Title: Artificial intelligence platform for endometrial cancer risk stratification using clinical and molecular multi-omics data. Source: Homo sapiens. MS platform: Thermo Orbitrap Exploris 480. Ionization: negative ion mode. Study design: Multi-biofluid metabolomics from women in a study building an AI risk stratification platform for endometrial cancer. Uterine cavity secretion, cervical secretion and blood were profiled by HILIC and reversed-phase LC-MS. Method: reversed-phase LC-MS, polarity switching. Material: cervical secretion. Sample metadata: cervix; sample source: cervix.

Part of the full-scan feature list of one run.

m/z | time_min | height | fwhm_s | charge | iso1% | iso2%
296.259 | 9.62 | 7.4e6 | 3 | 1 | 22 | -
833.518 | 9.64 | 7.0e6 | 9 | 1 | 52 | 19
295.264 | 9.64 | 5.1e6 | 4 | 1 | 15 | 32
479.283 | 9.64 | 3.7e6 | 4 | 1 | 25 | -
766.539 | 9.65 | 1.3e7 | 5 | 1 | 53 | -
599.320 | 9.68 | 5.3e7 | 4 | 1 | 31 | 7
375.230 | 9.68 | 2.4e7 | 4 | 1 | 21 | 3
365.236 | 9.68 | 1.4e7 | 4 | 1 | 23 | -
774.544 | 9.69 | 3.4e6 | 7 | 1 | 57 | -
390.268 | 9.71 | 2.6e7 | 3 | 1 | 21 | 4
524.299 | 9.71 | 1.0e7 | 5 | 1 | 26 | 5
595.494 | 9.71 | 6.4e6 | 7 | 1 | 37 | 10
871.581 | 9.72 | 1.5e7 | 9 | 1 | 55 | 15
409.263 | 9.72 | 9.3e6 | 3 | 1 | 22 | 5
868.607 | 9.72 | 7.2e6 | 7 | 1 | 54 | 19
794.570 | 9.72 | 3.6e6 | 8 | - | - | -
83.025 | 9.73 | 1.9e7 | 3 | - | - | -
98.939 | 9.73 | 5.2e6 | 17 | - | - | -
427.300 | 9.73 | 4.4e6 | 3 | 1 | 28 | -
367.358 | 9.75 | 7.8e6 | 5 | 1 | 25 | 4
409.311 | 9.75 | 4.0e6 | 3 | 1 | 39 | -
453.289 | 9.75 | 4.0e6 | 4 | 1 | 26 | -
407.247 | 9.75 | 3.3e6 | 3 | 1 | 30 | -
374.273 | 9.77 | 2.0e7 | 3 | 1 | 20 | 4
401.284 | 9.77 | 1.4e7 | 3 | 1 | 25 | 5
859.534 | 9.77 | 4.4e6 | 19 | 1 | 52 | 18
508.304 | 9.77 | 3.6e6 | 4 | 1 | 26 | -
309.280 | 9.79 | 1.4e7 | 4 | 1 | 21 | -
167.002 | 9.79 | 3.7e6 | 96 | - | - | -
283.264 | 9.80 | 1.4e9 | 5 | 1 | 19 | 2
116.921 | 9.80 | 6.5e6 | 7 | - | - | -
567.536 | 9.80 | 5.3e6 | 3 | 1 | 40 | -
116.928 | 9.81 | 2.6e7 | 12 | - | - | -
139.007 | 9.81 | 2.1e7 | 92 | 1 | 5 | 5
101.934 | 9.81 | 1.4e7 | 25 | - | - | -
134.895 | 9.81 | 7.3e6 | 6 | - | - | -
161.914 | 9.81 | 7.2e6 | 11 | - | - | -
909.549 | 9.81 | 4.3e6 | 7 | 1 | 53 | -
96.960 | 9.81 | 3.5e6 | 12 | - | - | -
115.921 | 9.82 | 5.7e7 | 25 | - | - | -
159.976 | 9.82 | 7.4e6 | 105 | - | - | -
102.932 | 9.82 | 3.2e6 | 7 | - | - | -
419.257 | 9.85 | 6.1e6 | 5 | 1 | 23 | -
349.241 | 9.85 | 4.9e6 | 4 | 1 | 19 | -
750.544 | 9.85 | 4.8e6 | 5 | 1 | 42 | -
742.539 | 9.85 | 3.7e6 | 5 | 1 | 48 | -
716.523 | 9.86 | 4.1e6 | 5 | 1 | 37 | 9
427.300 | 9.86 | 4.0e6 | 3 | 1 | 25 | -
83.025 | 9.88 | 1.8e7 | 7 | - | - | -
256.236 | 9.89 | 3.9e6 | 24 | 1 | 12 | -
100.934 | 9.90 | 1.2e8 | 72 | - | - | -
116.921 | 9.90 | 6.8e6 | 14 | - | - | -
98.939 | 9.90 | 5.5e6 | 12 | - | - | -
102.932 | 9.90 | 3.2e6 | 5 | - | - | -
158.975 | 9.91 | 6.3e7 | 105 | - | - | -
132.923 | 9.91 | 9.8e6 | 105 | - | - | -
99.926 | 9.91 | 6.9e6 | 15 | - | - | -
156.981 | 9.91 | 3.5e6 | 103 | - | - | -
370.278 | 9.94 | 7.8e6 | 7 | 1 | 22 | 2
821.565 | 9.96 | 1.8e7 | 10 | 1 | 47 | 13
818.591 | 9.96 | 5.7e6 | 9 | 1 | 52 | 13
744.554 | 9.96 | 4.0e6 | 10 | 1 | 49 | -
337.275 | 9.97 | 1.9e7 | 5 | 1 | 26 | 4
297.280 | 9.98 | 1.1e7 | 3 | 1 | 21 | 2
83.025 | 10.00 | 1.9e7 | 7 | - | - | -
403.262 | 10.02 | 6.3e6 | 5 | 1 | 27 | -
847.581 | 10.03 | 1.1e7 | 12 | 1 | 48 | 15
557.457 | 10.03 | 4.2e6 | 5 | 1 | 37 | -
116.921 | 10.06 | 5.5e6 | 3 | - | - | -
844.606 | 10.06 | 3.4e6 | 10 | 1 | 54 | -
750.544 | 10.08 | 9.3e6 | 5 | 1 | 46 | 15
96.960 | 10.10 | 3.4e6 | 9 | - | - | -
834.528 | 10.12 | 1.8e7 | 13 | 1 | 55 | -
101.934 | 10.12 | 1.1e7 | 4 | - | - | -
337.311 | 10.13 | 2.4e7 | 3 | 1 | 24 | 2
865.501 | 10.13 | 3.8e6 | 3 | 1 | 58 | 16
98.395 | 10.16 | 3.2e6 | 3 | - | - | -
311.295 | 10.17 | 4.5e7 | 3 | 1 | 22 | 3
99.926 | 10.18 | 5.9e6 | 5 | - | - | -
116.921 | 10.18 | 5.5e6 | 8 | - | - | -
465.304 | 10.19 | 1.2e8 | 5 | 1 | 31 | 3
885.549 | 10.19 | 9.5e7 | 8 | 1 | 53 | 16
115.921 | 10.19 | 4.8e7 | 13 | - | - | -
116.928 | 10.19 | 2.2e7 | 13 | - | - | -
101.934 | 10.19 | 1.1e7 | 3 | - | - | -
873.596 | 10.19 | 3.4e6 | 13 | 1 | 56 | 17
98.939 | 10.21 | 4.7e6 | 3 | - | - | -
116.921 | 10.22 | 3.9e6 | 3 | - | - | -
99.926 | 10.24 | 6.1e6 | 5 | 1 | 11 | -
509.330 | 10.24 | 3.1e6 | 5 | 1 | 37 | -
83.025 | 10.28 | 1.8e7 | 5 | - | - | -
101.934 | 10.28 | 1.1e7 | 5 | - | - | -
99.926 | 10.31 | 5.9e6 | 8 | - | - | -
788.545 | 10.31 | 4.1e6 | 17 | 1 | 52 | -
83.025 | 10.32 | 1.7e7 | 3 | - | - | -
817.501 | 10.33 | 9.0e6 | 5 | 1 | 54 | -
762.507 | 10.34 | 1.1e7 | 4 | 1 | 51 | 13
861.549 | 10.34 | 5.8e6 | 11 | - | - | -
115.921 | 10.37 | 4.5e7 | 6 | - | - | -
83.025 | 10.38 | 1.7e7 | 3 | - | - | -
116.921 | 10.38 | 5.3e6 | 15 | - | - | -
836.541 | 10.38 | 4.7e6 | 16 | 1 | 47 | 18
437.309 | 10.38 | 3.2e6 | 6 | 1 | 30 | -
843.551 | 10.39 | 7.4e6 | 7 | 1 | 49 | 14
867.550 | 10.41 | 1.3e7 | 6 | 1 | 51 | -
864.575 | 10.41 | 3.3e6 | 7 | 1 | 57 | -
115.921 | 10.44 | 4.8e7 | 5 | - | - | -
116.928 | 10.44 | 2.2e7 | 5 | - | - | -
83.025 | 10.44 | 1.9e7 | 4 | - | - | -
101.934 | 10.44 | 1.2e7 | 7 | - | - | -
99.926 | 10.44 | 6.4e6 | 15 | - | - | -
98.939 | 10.44 | 5.3e6 | 15 | - | - | -
96.960 | 10.44 | 3.3e6 | 7 | - | - | -
810.528 | 10.49 | 2.9e7 | 9 | 1 | 51 | 14
887.564 | 10.49 | 1.1e7 | 7 | 1 | 48 | 16
83.025 | 10.50 | 1.8e7 | 3 | - | - | -
115.921 | 10.51 | 4.6e7 | 3 | - | - | -
764.522 | 10.51 | 4.6e6 | 5 | 1 | 46 | -
772.528 | 10.52 | 4.3e6 | 4 | 1 | 78 | 22
116.928 | 10.53 | 2.3e7 | 4 | - | - | -
365.342 | 10.53 | 1.9e7 | 3 | 1 | 27 | 3
738.507 | 10.53 | 6.7e6 | 4 | 1 | 48 | 14
746.513 | 10.54 | 2.8e7 | 5 | 1 | 52 | 16
769.502 | 10.54 | 1.1e7 | 6 | 1 | 48 | 13
116.921 | 10.54 | 5.3e6 | 7 | - | - | -
819.517 | 10.56 | 5.3e6 | 6 | 1 | 52 | 15
98.939 | 10.56 | 4.6e6 | 3 | - | - | -
339.327 | 10.59 | 1.1e7 | 5 | 1 | 26 | 3
869.565 | 10.59 | 5.9e6 | 7 | 1 | 48 | 14
115.076 | 10.60 | 4.7e6 | 8 | - | - | -
116.928 | 10.62 | 2.2e7 | 6 | - | - | -
843.550 | 10.62 | 2.1e7 | 9 | 1 | 48 | 13
766.539 | 10.62 | 5.7e6 | 9 | 1 | 47 | 14
98.939 | 10.62 | 5.0e6 | 17 | - | - | -
840.575 | 10.63 | 9.2e6 | 8 | 1 | 57 | 18
134.895 | 10.63 | 4.5e6 | 8 | - | - | -
96.960 | 10.63 | 3.1e6 | 4 | - | - | -
881.518 | 10.65 | 8.6e6 | 6 | 1 | 50 | 17
116.921 | 10.66 | 5.3e6 | 7 | - | - | -
115.921 | 10.67 | 4.5e7 | 3 | - | - | -
116.928 | 10.67 | 2.6e7 | 3 | - | - | -
83.025 | 10.67 | 1.9e7 | 15 | 1 | 4 | -
134.895 | 10.67 | 7.0e6 | 3 | - | - | -
115.076 | 10.67 | 6.0e6 | 5 | 1 | 9 | -
115.076 | 10.71 | 5.2e6 | 5 | - | - | -
740.523 | 10.72 | 4.9e6 | 5 | 1 | 45 | 12
115.921 | 10.73 | 4.8e7 | 5 | - | - | -
116.929 | 10.73 | 2.9e7 | 5 | - | - | -
101.934 | 10.73 | 1.1e7 | 5 | - | - | -
99.926 | 10.73 | 6.7e6 | 6 | - | - | -
96.960 | 10.73 | 3.3e6 | 6 | - | - | -
117.929 | 10.73 | 3.1e6 | 60 | - | - | -
161.914 | 10.74 | 9.2e6 | 7 | - | - | -
343.995 | 10.74 | 5.5e6 | 5 | 1 | 11 | -
134.895 | 10.75 | 1.3e7 | 5 | - | - | -
136.892 | 10.75 | 4.2e6 | 7 | - | - | -
379.050 | 10.76 | 2.8e7 | 3 | 2 | 27 | -
252.364 | 10.76 | 1.1e7 | 3 | - | - | -
302.052 | 10.76 | 6.7e6 | 3 | 1 | 12 | 2
320.062 | 10.76 | 6.6e6 | 3 | 1 | 11 | -
472.567 | 10.76 | 4.6e6 | 3 | 1 | 10 | -
200.859 | 10.76 | 4.2e6 | 5 | - | - | -
224.062 | 10.76 | 3.3e6 | 3 | 2 | 21 | -
579.027 | 10.77 | 9.4e6 | 3 | 1 | 18 | -
402.995 | 10.77 | 8.0e6 | 4 | 1 | 11 | 4
248.080 | 10.77 | 5.8e6 | 3 | 2 | 26 | -
342.044 | 10.77 | 3.3e6 | 5 | 1 | 13 | -
146.966 | 10.80 | 1.3e7 | 8 | - | - | -
426.022 | 10.80 | 5.5e6 | 8 | 1 | 17 | -
96.960 | 10.81 | 2.3e7 | 5 | - | - | -
141.017 | 10.81 | 2.2e7 | 2 | - | - | -
127.001 | 10.83 | 6.5e6 | 12 | 1 | 4 | -
200.945 | 10.83 | 3.7e6 | 7 | - | - | -
201.025 | 10.96 | 2.2e7 | 12 | 1 | 12 | 14
202.987 | 11.00 | 5.7e6 | 11 | 1 | 6 | 2
217.003 | 11.01 | 8.8e7 | 19 | 1 | 7 | 1
299.006 | 11.01 | 8.9e6 | 21 | 1 | 9 | 2
374.992 | 11.01 | 4.6e6 | 15 | 1 | 12 | -
381.009 | 11.01 | 4.0e6 | 24 | 1 | 11 | 2
234.976 | 11.03 | 6.1e6 | 13 | - | - | -
